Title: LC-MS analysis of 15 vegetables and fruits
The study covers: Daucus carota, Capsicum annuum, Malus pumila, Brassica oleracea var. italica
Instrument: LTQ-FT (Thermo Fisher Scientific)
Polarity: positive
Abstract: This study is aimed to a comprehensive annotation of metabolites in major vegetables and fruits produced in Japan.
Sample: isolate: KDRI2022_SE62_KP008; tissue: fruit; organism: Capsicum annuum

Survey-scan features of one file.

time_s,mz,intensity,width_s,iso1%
5750,689.352,4.1e4,22,34
5753,668.422,1.0e5,22,33
5753,673.377,3.8e4,22,37
5753,387.274,3.3e4,22,25
5756,618.425,2.4e4,22,43
5761,696.418,7.2e4,24,33
5761,717.347,3.1e4,24,-
5761,429.284,2.2e4,17,34
5764,701.371,2.9e4,20,-
5767,722.435,1.9e4,15,-
5778,673.220,2.6e4,15,-
5782,353.268,3.1e4,23,23
5785,647.543,3.0e4,16,47
5817,743.362,9.2e4,45,43
5817,441.285,5.2e4,45,27
5821,722.432,2.3e5,45,38
5821,727.388,6.9e4,45,37
5863,667.177,2.1e4,207,-
5863,750.202,1.9e4,452,-
5867,403.232,1.6e5,25,20
5867,329.159,5.9e4,25,-
5867,425.215,4.4e4,25,-
5867,361.222,4.0e4,25,16
5867,441.188,2.7e4,22,-
5867,259.154,2.2e4,25,-
5876,327.271,1.7e5,857,22
5886,702.214,3.2e4,60,-
5891,732.549,1.9e4,26,49
5906,715.388,8.0e4,28,39
5906,429.284,6.0e4,23,28
5906,409.274,5.3e4,28,31
5910,731.361,1.0e5,23,32
5910,489.227,5.0e4,21,-
5910,688.519,2.9e4,29,-
5910,520.270,2.6e4,21,-
5937,644.494,3.3e4,29,42
5937,698.218,2.4e4,219,-
5937,1074.310,2.0e4,186,-
5940,482.324,4.9e4,75,-
5943,682.438,9.0e4,24,42
